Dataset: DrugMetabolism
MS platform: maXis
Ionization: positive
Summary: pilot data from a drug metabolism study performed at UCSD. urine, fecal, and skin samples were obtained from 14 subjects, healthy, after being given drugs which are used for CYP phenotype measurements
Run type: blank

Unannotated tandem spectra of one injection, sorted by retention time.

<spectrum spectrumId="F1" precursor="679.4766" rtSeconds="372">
<productMz>366.138 365.136 338.106 337.104</productMz>
<intensity>42.5 100.0 10.0 66.5</intensity>
</spectrum>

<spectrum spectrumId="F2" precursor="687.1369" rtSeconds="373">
<productMz>687.139 685.440 684.645 684.616 681.430 666.640 625.391 497.853 337.095 305.871 280.272 233.174 232.111 175.125 166.121 117.085 108.081 88.070</productMz>
<intensity>100.0 16.2 12.4 8.5 9.9 30.6 16.2 8.8 14.1 13.5 8.5 17.1 8.5 23.1 16.0 17.1 10.7 8.3</intensity>
</spectrum>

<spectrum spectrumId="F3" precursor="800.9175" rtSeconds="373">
<productMz>447.291 425.309 407.301 337.105 292.226 291.211 262.195 233.172 231.156 175.130 166.125 157.118 137.102 117.086 115.070 108.080 99.071 87.038</productMz>
<intensity>14.9 19.5 12.5 13.4 15.5 33.4 13.1 46.8 17.3 57.8 56.5 18.8 14.3 100.0 43.5 22.8 17.6 28.9</intensity>
</spectrum>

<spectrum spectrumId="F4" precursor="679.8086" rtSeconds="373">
<productMz>367.144 366.141 365.135 338.106 337.103</productMz>
<intensity>5.0 16.5 100.0 7.8 44.9</intensity>
</spectrum>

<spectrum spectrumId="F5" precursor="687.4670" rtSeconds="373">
<productMz>687.465 685.641 685.438 684.650 666.641 438.814 365.123 344.906 337.102 306.206 291.720 286.869 283.262 267.184 233.175 224.166 137.105 117.084</productMz>
<intensity>100.0 25.6 58.3 20.8 29.2 31.0 20.2 20.2 33.3 21.4 20.8 29.8 27.4 22.6 28.0 19.1 20.8 60.7</intensity>
</spectrum>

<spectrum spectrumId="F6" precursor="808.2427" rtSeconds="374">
<productMz>737.510 621.419 389.253 331.222 302.201 291.218 255.150 244.166 233.172 224.167 195.145 186.125 177.117 175.129 117.085 115.071 108.072 99.075</productMz>
<intensity>19.3 23.9 17.7 18.0 18.6 30.1 19.0 20.9 35.9 31.1 41.2 34.0 17.7 69.6 100.0 62.1 17.7 21.9</intensity>
</spectrum>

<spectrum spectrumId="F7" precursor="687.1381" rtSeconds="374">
<productMz>687.132 685.483 685.448 684.619 666.644 506.337 378.284 365.138 292.225 265.258 247.826 213.785 204.153 196.133 175.130 115.070 108.081 101.091</productMz>
<intensity>100.0 11.4 12.6 10.4 7.1 7.3 8.3 9.5 7.1 8.8 9.2 7.8 8.0 7.0 8.3 6.8 10.7 7.5</intensity>
</spectrum>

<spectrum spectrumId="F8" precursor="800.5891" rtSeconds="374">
<productMz>798.655 657.485 583.887 354.248 337.099 291.220 233.172 215.161 204.154 175.130 166.125 157.119 137.106 117.086 115.072 108.080 101.089 99.077</productMz>
<intensity>11.7 14.1 12.9 12.3 11.7 19.4 74.5 13.2 19.7 100.0 36.6 27.4 12.9 97.2 28.0 35.1 19.1 15.1</intensity>
</spectrum>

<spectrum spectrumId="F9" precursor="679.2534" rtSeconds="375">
<productMz>366.138 365.135 338.108 337.105</productMz>
<intensity>19.0 100.0 8.4 48.2</intensity>
</spectrum>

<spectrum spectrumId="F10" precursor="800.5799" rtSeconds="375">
<productMz>554.884 523.385 407.286 291.215 262.197 234.177 233.172 195.144 176.133 175.128 137.101 117.086 115.071 108.080 102.090 101.091 99.070 79.058</productMz>
<intensity>11.4 16.2 10.9 18.2 14.4 11.6 57.0 14.2 11.9 100.0 17.2 93.7 19.0 36.5 12.9 17.7 12.2 11.9</intensity>
</spectrum>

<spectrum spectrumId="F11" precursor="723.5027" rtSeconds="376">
<productMz>664.450 663.449 607.380 495.260 407.304 349.254 337.116 291.215 262.204 233.177 175.128 157.118 137.106 117.086 115.070 108.079 99.075 87.039</productMz>
<intensity>26.3 60.3 24.0 20.5 19.9 20.8 15.2 33.0 13.5 29.5 80.4 17.0 24.9 100.0 18.7 43.8 39.5 39.2</intensity>
</spectrum>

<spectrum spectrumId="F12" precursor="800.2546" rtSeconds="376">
<productMz>745.175 465.342 349.259 291.219 262.194 233.179 231.160 195.143 175.131 166.124 157.122 137.102 117.085 115.070 108.080 101.092 99.072 87.040</productMz>
<intensity>15.2 12.1 26.8 27.6 30.4 38.1 19.1 15.7 100.0 26.0 22.7 12.4 67.0 20.9 35.8 12.1 13.9 25.5</intensity>
</spectrum>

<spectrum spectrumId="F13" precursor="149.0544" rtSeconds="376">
<productMz>149.054 124.962 116.964 105.029</productMz>
<intensity>100.0 7.5 6.9 47.0</intensity>
</spectrum>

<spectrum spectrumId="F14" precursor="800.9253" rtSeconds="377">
<productMz>465.335 349.261 309.229 291.215 234.183 233.173 215.151 204.154 195.147 175.131 166.124 157.118 137.102 117.085 115.069 108.083 101.088 99.075</productMz>
<intensity>13.3 15.5 13.5 41.9 15.3 63.5 12.9 17.3 34.7 100.0 34.3 22.4 25.6 92.1 14.3 26.6 16.5 38.1</intensity>
</spectrum>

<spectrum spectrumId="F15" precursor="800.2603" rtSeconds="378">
<productMz>798.644 773.554 745.844 541.407 483.342 407.300 365.138 349.254 291.216 233.175 195.147 175.129 166.125 157.116 137.102 117.086 115.071 108.080</productMz>
<intensity>15.3 14.5 14.2 11.0 10.7 11.6 20.5 24.3 32.1 68.8 24.0 85.3 16.8 23.4 15.0 100.0 33.8 40.7</intensity>
</spectrum>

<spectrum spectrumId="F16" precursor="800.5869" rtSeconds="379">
<productMz>715.525 599.435 407.308 349.260 315.019 291.215 262.191 233.173 231.156 195.148 175.130 166.118 157.116 137.106 117.086 115.070 108.081 87.038</productMz>
<intensity>10.4 10.4 19.0 22.3 10.4 13.7 16.7 100.0 17.5 27.9 59.4 11.7 10.4 26.4 74.4 32.0 27.1 20.1</intensity>
</spectrum>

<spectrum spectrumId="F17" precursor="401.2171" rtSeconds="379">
<productMz>399.309 395.969 378.049 377.997 368.008 367.975 367.005 357.993 354.184 353.681 353.178 352.680 347.991 339.991 315.988 278.079 163.071 117.954</productMz>
<intensity>100.0 15.6 12.5 16.9 14.6 11.2 12.9 16.6 17.3 17.3 13.6 53.6 19.0 11.9 12.5 11.5 21.4 11.5</intensity>
</spectrum>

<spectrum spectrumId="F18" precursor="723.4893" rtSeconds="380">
<productMz>686.439 685.434 665.454 664.458 663.455 609.399 608.393 607.391 552.335 551.328 496.271 495.268 439.204 383.142 175.130 117.089 115.070</productMz>
<intensity>12.2 35.2 8.3 44.6 100.0 4.1 24.4 49.7 13.5 37.5 11.8 23.8 12.9 5.6 4.0 4.9 4.3</intensity>
</spectrum>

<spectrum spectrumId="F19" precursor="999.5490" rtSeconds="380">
<productMz>686.442 685.436 338.106 337.103 117.086</productMz>
<intensity>7.6 16.9 24.4 100.0 4.9</intensity>
</spectrum>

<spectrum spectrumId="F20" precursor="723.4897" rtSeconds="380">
<productMz>686.435 685.436 665.455 664.457 663.454 609.397 608.392 607.392 552.333 551.328 496.272 495.268 439.203 383.139 117.088</productMz>
<intensity>6.7 28.6 10.7 41.6 100.0 4.4 14.3 40.9 10.9 29.1 8.2 23.3 12.3 4.8 4.0</intensity>
</spectrum>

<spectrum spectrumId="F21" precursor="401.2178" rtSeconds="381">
<productMz>399.307 390.708 387.006 381.199 380.709 378.999 378.001 367.999 358.997 354.178 353.680 353.182 352.681 327.985 306.801 251.167 163.074 85.095</productMz>
<intensity>71.0 27.8 10.4 10.1 10.9 11.8 13.3 23.1 14.8 35.5 39.4 20.7 100.0 10.4 10.4 9.5 31.1 10.7</intensity>
</spectrum>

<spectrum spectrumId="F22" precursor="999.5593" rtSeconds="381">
<productMz>686.446 685.432 338.106 337.104 175.130 117.085</productMz>
<intensity>8.4 20.8 18.6 100.0 4.6 4.1</intensity>
</spectrum>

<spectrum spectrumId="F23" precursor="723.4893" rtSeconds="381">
<productMz>686.443 685.436 665.461 664.458 663.454 608.397 607.388 552.334 551.327 496.269 495.265 439.204</productMz>
<intensity>7.1 21.3 8.6 42.8 100.0 10.9 31.5 7.0 24.5 5.1 15.9 5.9</intensity>
</spectrum>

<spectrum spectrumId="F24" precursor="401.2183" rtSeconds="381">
<productMz>399.307 389.704 379.005 378.022 368.995 367.994 363.425 361.694 360.194 357.991 354.173 353.675 353.181 352.676 316.995 239.145 133.970 105.028</productMz>
<intensity>42.9 14.5 6.3 8.9 7.4 15.1 6.2 8.0 13.6 13.0 9.9 22.1 29.9 100.0 6.0 7.7 5.9 6.6</intensity>
</spectrum>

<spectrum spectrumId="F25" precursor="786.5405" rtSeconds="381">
<productMz>784.875 784.542 784.216 783.866 783.538 664.466 663.447 608.399 552.332 495.275 291.218 273.190 233.169 215.143 175.131 125.077 124.083 117.087</productMz>
<intensity>26.9 35.5 84.8 78.2 43.7 19.5 100.0 25.4 18.0 14.0 12.7 15.0 18.8 12.7 39.6 35.8 71.8 19.8</intensity>
</spectrum>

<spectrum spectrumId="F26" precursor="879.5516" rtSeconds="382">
<productMz>822.567 218.106 217.103</productMz>
<intensity>11.2 11.7 100.0</intensity>
</spectrum>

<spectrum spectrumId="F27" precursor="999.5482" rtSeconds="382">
<productMz>686.441 685.436 338.106 337.103</productMz>
<intensity>9.3 17.0 25.5 100.0</intensity>
</spectrum>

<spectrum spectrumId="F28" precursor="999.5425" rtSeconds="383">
<productMz>686.438 685.433 338.107 337.104 233.171</productMz>
<intensity>6.4 16.3 18.6 100.0 5.8</intensity>
</spectrum>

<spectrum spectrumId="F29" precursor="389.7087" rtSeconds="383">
<productMz>387.175 366.780 359.996 357.138 352.668 346.995 319.808 317.981 301.833 296.360 296.330 219.137 215.145 170.078 165.151 163.138 89.055</productMz>
<intensity>22.7 28.0 32.0 26.7 32.0 37.3 26.7 21.3 22.7 41.3 100.0 30.7 37.3 36.0 46.7 50.7 29.3</intensity>
</spectrum>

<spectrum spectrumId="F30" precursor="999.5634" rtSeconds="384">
<productMz>686.437 685.434 339.107 338.108 337.105 175.128</productMz>
<intensity>5.7 14.6 4.1 21.8 100.0 4.5</intensity>
</spectrum>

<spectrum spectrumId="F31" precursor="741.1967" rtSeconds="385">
<productMz>738.583 737.594 663.451 505.109 504.104 503.108 431.084 430.085 429.086 415.038 360.026 359.031 355.068 300.064 299.060 281.053 167.053 117.087</productMz>
<intensity>24.8 37.2 24.5 24.1 27.5 60.8 25.9 23.6 64.4 34.4 20.5 49.6 48.0 18.9 100.0 23.6 26.3 25.7</intensity>
</spectrum>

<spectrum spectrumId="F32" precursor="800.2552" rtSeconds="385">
<productMz>483.362 465.347 407.295 349.260 291.214 233.175 204.153 195.147 186.119 175.129 166.124 157.120 137.102 117.084 115.071 108.082 101.090 87.038</productMz>
<intensity>10.9 11.4 11.9 23.8 27.6 79.8 27.4 28.6 15.2 98.3 29.1 30.2 29.5 100.0 80.0 19.5 29.8 13.6</intensity>
</spectrum>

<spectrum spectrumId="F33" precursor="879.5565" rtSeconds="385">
<productMz>822.894 822.552 233.166 219.110 218.104 217.102 175.132</productMz>
<intensity>6.6 7.0 5.5 8.0 15.5 100.0 4.3</intensity>
</spectrum>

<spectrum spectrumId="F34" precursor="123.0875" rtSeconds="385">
<productMz>123.085 107.055 83.049</productMz>
<intensity>100.0 18.2 37.1</intensity>
</spectrum>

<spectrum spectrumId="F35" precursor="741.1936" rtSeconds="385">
<productMz>737.587 663.455 505.100 504.102 503.106 431.085 430.092 429.092 415.039 359.026 355.069 300.061 299.061 281.052 239.090 175.130 149.040 108.081</productMz>
<intensity>17.9 16.9 19.7 30.6 66.4 13.8 20.6 48.9 36.2 26.6 24.0 37.0 100.0 29.3 26.6 15.5 27.8 29.4</intensity>
</spectrum>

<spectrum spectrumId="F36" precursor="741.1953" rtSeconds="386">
<productMz>738.590 686.798 504.110 503.108 431.090 430.077 429.097 415.036 359.027 325.218 300.058 299.062 281.054 239.091 233.169 225.046 175.129 117.085</productMz>
<intensity>33.8 20.8 21.4 68.6 24.3 19.6 35.9 22.5 23.7 18.7 43.0 100.0 30.6 32.1 21.4 25.5 39.2 37.1</intensity>
</spectrum>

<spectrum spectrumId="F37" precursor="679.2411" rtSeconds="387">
<productMz>367.139 366.138 365.134 351.227 338.105 337.103</productMz>
<intensity>5.4 20.5 100.0 5.1 7.0 54.5</intensity>
</spectrum>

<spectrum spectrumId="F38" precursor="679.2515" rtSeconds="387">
<productMz>366.139 365.136 338.108 337.105</productMz>
<intensity>19.3 100.0 6.8 35.9</intensity>
</spectrum>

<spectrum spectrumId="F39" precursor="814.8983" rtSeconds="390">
<productMz>796.553 795.539 699.472 641.917 563.383 467.306 438.285 409.270 337.106 313.192 306.200 286.855 233.173 215.139 175.117 166.124 117.087 101.093</productMz>
<intensity>33.3 45.3 35.3 43.3 36.7 34.7 50.0 40.0 100.0 35.3 36.7 39.4 48.7 65.3 36.7 56.0 62.7 81.4</intensity>
</spectrum>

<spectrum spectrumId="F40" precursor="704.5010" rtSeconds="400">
<productMz>386.718 367.131 366.139 365.134 291.224 117.087 101.090</productMz>
<intensity>5.3 6.1 12.7 100.0 7.2 12.3 5.4</intensity>
</spectrum>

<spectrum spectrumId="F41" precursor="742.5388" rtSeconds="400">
<productMz>599.442 435.302 425.307 349.257 334.185 262.196 249.901 234.172 233.174 175.130 166.123 137.104 117.085 115.068 108.080 101.090 99.075 87.035</productMz>
<intensity>13.4 13.7 22.4 14.6 12.8 24.0 19.3 15.0 48.9 72.9 31.8 43.3 100.0 19.0 55.8 17.8 19.9 16.8</intensity>
</spectrum>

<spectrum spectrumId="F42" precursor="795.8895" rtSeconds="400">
<productMz>525.347 497.330 467.330 467.297 438.286 409.265 349.254 291.219 233.179 195.146 175.129 166.125 137.105 117.088 115.069 108.080 101.088 99.074</productMz>
<intensity>19.4 17.1 20.3 15.3 17.1 14.1 26.8 23.2 15.6 17.9 52.3 15.3 34.7 100.0 26.2 30.6 18.5 38.2</intensity>
</spectrum>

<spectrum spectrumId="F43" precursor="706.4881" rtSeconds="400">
<productMz>706.482 366.138 365.137 175.128 117.086</productMz>
<intensity>12.9 21.4 100.0 6.8 7.1</intensity>
</spectrum>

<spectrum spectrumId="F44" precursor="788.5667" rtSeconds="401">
<productMz>445.237 337.104 317.891 302.203 291.213 273.193 259.850 244.163 233.171 195.796 186.121 175.128 166.125 157.117 117.086 115.071 108.081 99.074</productMz>
<intensity>26.0 29.2 53.5 36.8 29.5 37.5 39.9 38.9 100.0 45.5 62.2 72.6 57.6 38.9 86.1 49.7 52.1 26.0</intensity>
</spectrum>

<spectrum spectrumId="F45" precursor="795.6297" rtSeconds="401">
<productMz>795.624 792.869 611.921 554.875 554.374 467.816 403.270 313.194 305.869 247.832 233.171 175.129 166.128 117.088 115.070 108.081 99.074 87.037</productMz>
<intensity>100.0 21.2 14.7 35.3 27.8 17.0 19.6 16.7 18.3 24.2 57.2 90.5 23.2 73.5 17.0 22.2 17.0 23.9</intensity>
</spectrum>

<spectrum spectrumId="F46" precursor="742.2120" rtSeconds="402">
<productMz>541.394 483.362 438.810 425.316 349.257 337.111 291.217 233.172 204.152 195.152 175.130 166.124 157.119 118.091 117.086 115.067 108.081 99.076</productMz>
<intensity>18.7 11.7 10.5 11.2 13.4 15.1 22.7 67.9 15.1 19.6 47.9 21.3 50.2 18.4 100.0 30.2 25.8 41.9</intensity>
</spectrum>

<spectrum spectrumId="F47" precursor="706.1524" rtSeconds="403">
<productMz>706.151 366.134 365.135 283.261 175.131 117.086</productMz>
<intensity>14.8 23.8 100.0 6.9 4.1 5.8</intensity>
</spectrum>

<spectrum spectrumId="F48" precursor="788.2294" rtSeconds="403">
<productMz>679.465 621.417 447.304 273.190 253.845 234.834 233.168 224.169 195.145 186.121 175.130 166.124 157.119 137.104 117.087 115.073 108.081 99.076</productMz>
<intensity>20.1 27.0 20.1 22.8 29.9 23.7 35.0 23.7 24.5 23.4 90.7 36.8 54.5 47.0 100.0 45.2 31.7 30.5</intensity>
</spectrum>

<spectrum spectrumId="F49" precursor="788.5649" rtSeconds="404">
<productMz>445.232 309.284 291.215 273.186 234.175 233.173 224.170 215.150 195.145 186.123 175.130 166.124 157.120 137.102 117.084 108.079 101.089 87.037</productMz>
<intensity>38.0 34.4 23.3 42.6 24.6 79.0 26.6 25.9 52.8 24.3 100.0 23.3 39.7 40.0 100.0 28.5 28.2 26.9</intensity>
</spectrum>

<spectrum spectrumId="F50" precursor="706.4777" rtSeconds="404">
<productMz>706.483 438.286 425.327 366.133 365.135 309.221 283.257 262.174 175.124 108.081</productMz>
<intensity>19.8 4.3 4.8 19.1 100.0 4.9 4.6 5.3 4.3 4.7</intensity>
</spectrum>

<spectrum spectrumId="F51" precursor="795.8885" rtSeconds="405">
<productMz>409.775 363.913 344.896 305.869 247.828 233.172 206.144 204.150 186.122 177.112 175.129 166.124 157.120 137.103 118.088 117.084 115.070 108.081</productMz>
<intensity>14.4 15.9 14.4 14.1 19.9 41.7 14.1 22.6 15.4 13.6 90.8 34.2 35.2 24.6 14.1 100.0 34.7 32.8</intensity>
</spectrum>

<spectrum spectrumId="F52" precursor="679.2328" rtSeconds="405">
<productMz>366.137 365.135 338.107 337.104</productMz>
<intensity>20.6 100.0 9.9 43.2</intensity>
</spectrum>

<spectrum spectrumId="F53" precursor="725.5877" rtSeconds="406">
<productMz>725.592 686.438 685.438 665.448 664.461 663.447 608.391 607.388 552.340 551.327 495.265 472.284 427.236 410.398 233.181 230.198 117.087 108.095</productMz>
<intensity>100.0 7.7 12.2 6.0 21.8 36.7 9.3 9.9 9.3 9.9 10.7 6.0 4.4 5.3 5.6 4.4 7.5 4.5</intensity>
</spectrum>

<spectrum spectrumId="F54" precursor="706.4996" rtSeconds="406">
<productMz>367.142 366.138 365.135 195.142 117.085</productMz>
<intensity>4.8 17.0 100.0 4.5 8.6</intensity>
</spectrum>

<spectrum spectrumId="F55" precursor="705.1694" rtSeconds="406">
<productMz>366.139 365.134 305.881 283.261 244.165 233.170 175.130 157.120 117.085 87.038</productMz>
<intensity>24.0 100.0 4.0 5.9 5.0 6.8 9.7 4.6 5.2 5.8</intensity>
</spectrum>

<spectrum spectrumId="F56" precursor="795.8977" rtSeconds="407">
<productMz>525.849 525.349 496.827 447.295 349.264 291.216 233.170 215.145 204.153 195.147 175.129 157.120 117.085 115.072 108.081 101.095 99.074 87.039</productMz>
<intensity>29.7 32.9 28.8 35.6 66.2 28.4 87.4 27.0 26.1 27.0 100.0 33.8 90.6 64.4 62.2 26.1 34.2 39.2</intensity>
</spectrum>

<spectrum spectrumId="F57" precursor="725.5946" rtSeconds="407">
<productMz>725.591 707.061 686.448 685.467 665.451 664.453 663.444 607.378 553.343 552.332 551.385 551.324 495.277 329.196 295.107 233.170 145.097 117.085</productMz>
<intensity>100.0 9.1 7.5 8.9 8.4 20.4 47.4 20.4 8.9 7.9 13.0 11.8 14.2 8.4 9.9 7.9 7.2 8.2</intensity>
</spectrum>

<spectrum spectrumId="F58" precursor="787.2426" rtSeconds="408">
<productMz>621.428 447.301 291.210 273.190 235.158 233.171 215.144 195.149 186.121 175.129 166.124 157.118 137.101 117.084 115.070 108.080 101.092 99.075</productMz>
<intensity>30.2 24.2 29.0 35.8 28.2 42.0 44.2 29.9 27.6 92.7 35.5 33.2 41.7 100.0 60.3 53.2 41.7 55.2</intensity>
</spectrum>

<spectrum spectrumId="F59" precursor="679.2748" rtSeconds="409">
<productMz>366.138 365.135 338.108 337.103</productMz>
<intensity>29.3 100.0 13.5 47.4</intensity>
</spectrum>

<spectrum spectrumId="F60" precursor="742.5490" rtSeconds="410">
<productMz>523.380 465.335 433.299 349.255 291.210 234.185 233.172 204.152 175.129 166.120 157.121 137.105 117.087 116.075 115.071 108.081 99.074 87.034</productMz>
<intensity>11.7 12.3 15.1 19.1 14.8 23.5 26.2 29.9 99.7 13.3 17.9 15.1 100.0 14.5 34.9 36.4 39.8 24.7</intensity>
</spectrum>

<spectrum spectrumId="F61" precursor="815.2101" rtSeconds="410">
<productMz>813.646 795.548 525.347 438.291 429.089 356.066 355.067 344.905 337.116 313.123 299.060 285.010 239.091 233.173 175.130 117.088 101.091 99.075</productMz>
<intensity>18.8 19.4 34.6 19.1 18.8 38.9 100.0 18.8 23.1 17.6 48.1 17.6 34.0 22.8 30.2 46.3 21.3 32.1</intensity>
</spectrum>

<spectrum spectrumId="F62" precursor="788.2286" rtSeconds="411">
<productMz>621.418 563.378 389.271 349.258 291.214 253.844 244.166 233.173 215.146 204.152 195.144 186.122 175.129 166.125 137.103 117.087 108.081 99.074</productMz>
<intensity>33.3 29.1 35.2 38.2 47.0 29.4 35.2 78.2 48.5 39.4 31.8 29.7 100.0 45.1 51.8 94.2 55.5 29.4</intensity>
</spectrum>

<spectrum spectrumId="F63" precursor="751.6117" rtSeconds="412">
<productMz>751.604 447.292 427.307 302.210 254.182 244.169 233.175 204.149 195.145 186.122 175.129 166.122 157.118 137.100 117.086 115.071 108.080 99.075</productMz>
<intensity>100.0 15.2 10.5 15.9 12.0 11.2 23.9 11.3 15.2 28.9 31.1 26.9 19.8 15.6 23.9 17.1 19.3 15.1</intensity>
</spectrum>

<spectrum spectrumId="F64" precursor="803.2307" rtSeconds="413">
<productMz>801.564 801.247 358.198 349.250 291.217 233.172 224.170 195.147 175.130 166.123 157.122 137.105 117.086 115.067 108.080 101.091 99.075 87.039</productMz>
<intensity>23.2 9.8 10.7 9.3 19.8 57.6 10.5 18.7 69.2 21.1 12.5 17.9 100.0 17.2 41.1 18.4 21.0 17.5</intensity>
</spectrum>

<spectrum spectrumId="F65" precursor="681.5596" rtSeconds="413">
<productMz>366.139 365.135 338.105 337.105</productMz>
<intensity>27.1 100.0 11.2 47.2</intensity>
</spectrum>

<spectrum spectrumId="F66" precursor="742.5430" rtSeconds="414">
<productMz>433.286 425.313 407.306 360.891 309.216 291.216 262.194 233.171 175.130 166.121 159.137 137.102 117.087 115.070 108.081 101.091 99.075 87.039</productMz>
<intensity>20.4 11.5 17.1 11.1 11.3 12.9 19.1 44.8 100.0 14.6 16.4 50.8 52.3 18.6 23.7 19.7 14.4 13.5</intensity>
</spectrum>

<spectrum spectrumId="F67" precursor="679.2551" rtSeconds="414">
<productMz>366.140 365.135 338.105 337.104</productMz>
<intensity>30.7 100.0 11.5 54.1</intensity>
</spectrum>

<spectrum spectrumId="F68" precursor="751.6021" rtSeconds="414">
<productMz>751.606 737.507 505.333 447.339 349.253 293.206 291.212 244.163 233.175 215.156 195.148 175.130 166.124 157.117 117.086 108.082 99.075 87.037</productMz>
<intensity>100.0 10.5 9.4 9.0 11.8 9.8 9.4 13.9 24.0 13.7 17.2 26.6 23.9 10.7 28.2 21.7 8.9 10.1</intensity>
</spectrum>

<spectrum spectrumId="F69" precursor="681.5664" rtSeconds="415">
<productMz>681.562 366.138 365.135 338.109 337.105</productMz>
<intensity>10.2 18.7 100.0 7.1 44.3</intensity>
</spectrum>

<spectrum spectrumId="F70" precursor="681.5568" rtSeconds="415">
<productMz>681.565 366.138 365.135 338.107 337.104 117.086</productMz>
<intensity>10.7 18.3 100.0 11.4 49.1 4.1</intensity>
</spectrum>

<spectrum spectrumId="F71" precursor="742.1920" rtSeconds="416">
<productMz>494.367 436.321 433.292 390.301 349.264 291.216 253.191 233.173 195.162 175.129 166.125 159.137 146.091 137.101 117.087 115.069 108.079 99.075</productMz>
<intensity>8.6 7.8 18.7 9.1 10.9 16.1 9.6 67.8 13.5 57.7 22.6 10.1 9.1 30.9 100.0 20.5 20.3 18.7</intensity>
</spectrum>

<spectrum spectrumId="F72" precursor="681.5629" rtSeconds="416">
<productMz>681.561 366.138 365.136 338.106 337.104</productMz>
<intensity>10.4 29.4 100.0 16.3 52.4</intensity>
</spectrum>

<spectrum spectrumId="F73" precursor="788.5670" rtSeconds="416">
<productMz>621.423 563.380 506.344 309.272 291.216 233.169 215.140 195.145 186.121 175.129 173.114 166.123 124.082 117.087 108.082 101.090 99.073 87.040</productMz>
<intensity>26.3 19.8 24.5 27.2 34.4 27.2 27.9 36.5 27.5 55.1 21.6 48.5 24.9 100.0 23.1 18.3 25.1 28.1</intensity>
</spectrum>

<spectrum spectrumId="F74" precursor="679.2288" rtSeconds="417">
<productMz>366.137 365.135 338.103 337.105</productMz>
<intensity>22.3 100.0 8.6 46.3</intensity>
</spectrum>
